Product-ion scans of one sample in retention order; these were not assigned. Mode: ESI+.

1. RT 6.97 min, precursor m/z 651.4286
peak(281.1744, 55)
peak(389.2498, 51)
peak(447.2917, 64)
peak(505.3353, 57)
peak(651.4282, 9999)

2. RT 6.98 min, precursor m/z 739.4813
peak(739.4804, 9999)

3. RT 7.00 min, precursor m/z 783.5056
peak(783.5068, 9999)

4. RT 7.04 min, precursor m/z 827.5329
peak(827.5328, 9999)

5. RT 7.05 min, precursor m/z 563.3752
peak(561.3608, 4445)
peak(563.3755, 9999)

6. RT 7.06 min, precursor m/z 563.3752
peak(387.2353, 54)
peak(445.2774, 59)
peak(503.3197, 115)
peak(561.3605, 1907)
peak(563.3750, 9999)

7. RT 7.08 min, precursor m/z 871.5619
peak(121.0640, 51)
peak(123.0796, 53)
peak(133.0856, 100)
peak(155.1058, 61)
peak(333.1645, 63)
peak(869.5362, 112)
peak(871.5585, 9999)

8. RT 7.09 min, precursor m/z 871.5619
peak(871.5583, 9999)

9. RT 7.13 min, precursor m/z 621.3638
peak(329.2156, 602)
peak(531.3525, 212)
peak(561.3576, 551)
peak(619.3043, 1565)
peak(619.4125, 9999)

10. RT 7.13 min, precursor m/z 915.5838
peak(915.5854, 9999)

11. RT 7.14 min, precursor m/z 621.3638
peak(540.0056, 541)
peak(559.3246, 2806)
peak(560.3326, 779)
peak(561.3613, 9999)
peak(562.3641, 3065)
peak(563.3758, 7885)
peak(575.3217, 671)
peak(587.2784, 499)
peak(601.3181, 978)
peak(619.4015, 8603)

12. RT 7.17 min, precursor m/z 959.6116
peak(89.0592, 166)
peak(133.0858, 172)
peak(150.0910, 118)
peak(195.1121, 131)
peak(266.2843, 135)
peak(277.1550, 145)
peak(300.1551, 148)
peak(390.2022, 146)
peak(707.3696, 125)
peak(959.6117, 9999)

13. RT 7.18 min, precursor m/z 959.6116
peak(707.3604, 482)
peak(708.3632, 208)
peak(959.6116, 9999)

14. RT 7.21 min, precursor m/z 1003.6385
peak(1003.6372, 9999)

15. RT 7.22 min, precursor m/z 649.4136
peak(441.2621, 53)
peak(647.3957, 87)
peak(649.4128, 9999)

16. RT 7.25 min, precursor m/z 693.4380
peak(691.4256, 90)
peak(693.4391, 9999)

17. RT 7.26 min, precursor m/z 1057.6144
peak(195.1126, 7133)
peak(213.1231, 6196)
peak(231.1336, 5273)
peak(252.1955, 7612)
peak(277.1543, 5659)
peak(300.1550, 9052)
peak(318.1654, 6782)
peak(390.2016, 6401)
peak(489.2701, 6713)
peak(551.3431, 9999)

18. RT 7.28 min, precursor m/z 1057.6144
peak(551.3438, 2317)
peak(650.4122, 2898)
peak(651.4151, 1261)
peak(707.3608, 9604)
peak(708.3636, 3947)
peak(788.4189, 1258)
peak(806.4290, 9999)
peak(807.4317, 4687)
peak(808.4333, 976)
peak(1039.6080, 1592)

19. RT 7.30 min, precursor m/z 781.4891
peak(89.0590, 125)
peak(123.0794, 125)
peak(133.0851, 167)
peak(209.1530, 144)
peak(266.2838, 5248)
peak(267.2872, 1559)
peak(333.1672, 394)
peak(335.1836, 386)
peak(362.2293, 289)
peak(781.4912, 9999)

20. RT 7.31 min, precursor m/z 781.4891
peak(266.2842, 85)
peak(779.4785, 83)
peak(781.4911, 9999)

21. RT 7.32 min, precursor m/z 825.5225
peak(123.0802, 146)
peak(149.0957, 103)
peak(235.2149, 99)
peak(266.2838, 4560)
peak(267.2870, 1343)
peak(268.2921, 138)
peak(333.1682, 235)
peak(810.3232, 208)
peak(823.4969, 160)
peak(825.5173, 9999)

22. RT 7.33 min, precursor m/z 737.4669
peak(112.1516, 150)
peak(258.2774, 108)
peak(266.2838, 3174)
peak(267.2882, 385)
peak(333.1642, 115)
peak(338.2036, 109)
peak(387.8140, 107)
peak(720.5098, 116)
peak(735.4484, 598)
peak(737.4654, 9999)

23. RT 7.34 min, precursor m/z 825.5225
peak(810.3292, 368)
peak(825.5172, 9999)

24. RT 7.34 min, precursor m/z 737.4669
peak(266.2856, 91)
peak(447.2921, 76)
peak(523.2722, 391)
peak(677.4383, 129)
peak(693.3864, 90)
peak(717.3619, 172)
peak(718.3536, 110)
peak(719.3659, 109)
peak(735.4519, 754)
peak(737.4645, 9999)

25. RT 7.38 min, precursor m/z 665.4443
peak(123.0803, 102)
peak(181.1229, 75)
peak(184.0735, 382)
peak(209.1543, 74)
peak(258.2802, 67)
peak(266.2840, 1736)
peak(267.2871, 398)
peak(316.1898, 84)
peak(663.3936, 357)
peak(665.4437, 9999)

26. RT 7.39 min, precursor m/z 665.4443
peak(266.2841, 69)
peak(665.4435, 9999)

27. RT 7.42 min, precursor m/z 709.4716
peak(109.1011, 52)
peak(123.0802, 75)
peak(135.0800, 55)
peak(184.0731, 202)
peak(199.1126, 51)
peak(266.2841, 1445)
peak(267.2875, 329)
peak(709.4709, 9999)

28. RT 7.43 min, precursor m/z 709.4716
peak(651.4311, 58)
peak(709.4695, 9999)

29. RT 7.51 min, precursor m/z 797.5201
peak(797.5229, 9999)

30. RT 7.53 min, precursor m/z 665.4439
peak(447.2913, 66)
peak(505.3346, 75)
peak(563.3780, 66)
peak(665.4443, 9999)

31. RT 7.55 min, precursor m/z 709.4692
peak(447.2925, 59)
peak(505.3337, 78)
peak(563.3750, 69)
peak(709.4697, 9999)

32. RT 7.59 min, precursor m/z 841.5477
peak(841.5488, 9999)

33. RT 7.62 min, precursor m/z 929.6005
peak(929.6009, 9999)

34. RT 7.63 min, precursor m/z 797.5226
peak(109.0651, 64)
peak(123.0810, 64)
peak(133.0862, 60)
peak(165.0923, 52)
peak(184.0739, 65)
peak(266.2840, 139)
peak(795.5073, 182)
peak(797.5227, 9999)

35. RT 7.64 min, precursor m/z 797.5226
peak(795.5078, 242)
peak(797.5222, 9999)

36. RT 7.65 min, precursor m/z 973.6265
peak(973.6277, 9999)

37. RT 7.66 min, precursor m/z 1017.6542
peak(123.0800, 117)
peak(137.0596, 81)
peak(139.0744, 77)
peak(165.0906, 90)
peak(266.2852, 125)
peak(268.2645, 283)
peak(398.3625, 114)
peak(1007.0394, 93)
peak(1015.6152, 113)
peak(1017.6543, 9999)

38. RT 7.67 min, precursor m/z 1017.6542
peak(1017.6526, 9999)

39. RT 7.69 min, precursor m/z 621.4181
peak(619.4019, 2320)
peak(621.4174, 9999)

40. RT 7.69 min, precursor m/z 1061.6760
peak(93.9436, 86)
peak(123.0798, 86)
peak(127.1199, 95)
peak(162.8822, 80)
peak(284.0562, 83)
peak(394.0767, 84)
peak(434.8694, 90)
peak(863.1481, 94)
peak(864.1499, 82)
peak(1061.6791, 9999)

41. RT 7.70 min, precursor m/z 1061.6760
peak(1061.6796, 9999)

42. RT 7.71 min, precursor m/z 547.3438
peak(547.3441, 9999)

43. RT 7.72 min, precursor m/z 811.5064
peak(109.0646, 120)
peak(123.0801, 188)
peak(133.0854, 109)
peak(171.1173, 92)
peak(184.0728, 176)
peak(205.0867, 78)
peak(264.2713, 92)
peak(266.2841, 130)
peak(809.5088, 179)
peak(811.5054, 9999)

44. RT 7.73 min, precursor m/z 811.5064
peak(387.1973, 265)
peak(445.2346, 220)
peak(503.2768, 212)
peak(561.3166, 265)
peak(619.3638, 234)
peak(677.4084, 262)
peak(735.4521, 216)
peak(753.4961, 9999)
peak(754.5000, 302)
peak(809.5269, 736)

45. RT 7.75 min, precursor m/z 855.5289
peak(97.0643, 174)
peak(109.0645, 235)
peak(123.0802, 159)
peak(139.0752, 124)
peak(184.0728, 218)
peak(195.1132, 222)
peak(196.0964, 119)
peak(266.2833, 223)
peak(853.5298, 326)
peak(855.5296, 9999)

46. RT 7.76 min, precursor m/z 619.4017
peak(329.1928, 77)
peak(387.2346, 117)
peak(445.2769, 128)
peak(487.3219, 77)
peak(503.3182, 120)
peak(545.3666, 104)
peak(561.3601, 261)
peak(563.3762, 91)
peak(619.4019, 9999)

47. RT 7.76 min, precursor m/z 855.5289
peak(373.1832, 186)
peak(489.2642, 176)
peak(547.3047, 241)
peak(605.3488, 186)
peak(663.3895, 227)
peak(721.4313, 190)
peak(779.4869, 182)
peak(797.5221, 8481)
peak(853.5526, 792)
peak(855.5334, 9999)

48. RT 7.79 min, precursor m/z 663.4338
peak(663.4280, 9999)

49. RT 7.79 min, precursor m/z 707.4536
peak(705.4362, 52)
peak(707.4550, 9999)

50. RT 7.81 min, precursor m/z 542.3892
peak(101.0594, 9999)
peak(281.0991, 3418)
peak(282.1023, 3845)
peak(284.2940, 967)
peak(367.1366, 2575)
peak(368.1392, 4885)
peak(369.1430, 1268)
peak(454.1760, 3806)
peak(540.2089, 9057)
peak(540.3192, 1616)

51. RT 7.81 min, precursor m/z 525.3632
peak(101.0591, 323)
peak(317.6956, 225)
peak(390.6726, 214)
peak(395.9547, 252)
peak(400.1316, 251)
peak(410.0741, 227)
peak(433.2261, 224)
peak(443.2556, 206)
peak(523.2582, 6362)
peak(523.3174, 9999)

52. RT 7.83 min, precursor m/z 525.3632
peak(461.3195, 3360)
peak(465.2806, 8014)
peak(469.2420, 5309)
peak(479.2911, 3841)
peak(481.2527, 3794)
peak(487.2786, 4350)
peak(505.3088, 9999)
peak(506.3123, 4505)
peak(507.2748, 3398)
peak(523.3301, 5967)

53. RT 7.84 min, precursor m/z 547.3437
peak(545.3707, 97)
peak(547.3445, 9999)

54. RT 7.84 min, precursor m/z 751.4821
peak(123.0800, 109)
peak(162.0915, 164)
peak(184.0735, 288)
peak(194.1177, 99)
peak(266.2840, 1038)
peak(267.2873, 356)
peak(296.1591, 98)
peak(409.2429, 109)
peak(749.4726, 94)
peak(751.4814, 9999)

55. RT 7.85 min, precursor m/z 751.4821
peak(749.4671, 97)
peak(751.4813, 9999)

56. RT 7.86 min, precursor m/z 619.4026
peak(104.1066, 68)
peak(184.0732, 132)
peak(266.2838, 303)
peak(267.2871, 54)
peak(619.4028, 9999)

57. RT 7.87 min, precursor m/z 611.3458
peak(184.0733, 158)
peak(351.1490, 214)
peak(353.1825, 303)
peak(369.1584, 522)
peak(435.1866, 251)
peak(537.2681, 481)
peak(555.2806, 572)
peak(609.3192, 5497)
peak(611.3420, 9999)

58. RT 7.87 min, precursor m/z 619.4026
peak(266.2842, 54)
peak(561.3647, 135)
peak(619.4023, 9999)

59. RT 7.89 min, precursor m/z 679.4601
peak(184.0731, 820)
peak(266.2842, 443)
peak(267.2878, 143)
peak(322.2370, 138)
peak(344.2191, 2492)
peak(345.2225, 954)
peak(358.1991, 770)
peak(359.2042, 256)
peak(504.2990, 126)
peak(679.4611, 9999)

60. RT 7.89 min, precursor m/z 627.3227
peak(163.8824, 193)
peak(324.1215, 183)
peak(333.1371, 477)
peak(351.1467, 2998)
peak(369.1581, 8940)
peak(392.1749, 197)
peak(593.2861, 277)
peak(609.3020, 310)
peak(625.3370, 4516)
peak(627.3174, 9999)

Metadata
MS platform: LTQ Orbitrap Elite
Study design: Non-targeted LC-MS/MS of the exometabolome of an Ostreopsis dinoflagellate culture. Supernatant was extracted on PPL cartridges at pH 2 and pH 8 and compared with blanks and a palytoxin standard.
Sample: run type: blank; method: HCD 25 fragmentation
Title: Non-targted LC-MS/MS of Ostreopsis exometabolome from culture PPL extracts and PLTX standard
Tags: Ostreopsis, DOM, exometabolome
MassIVE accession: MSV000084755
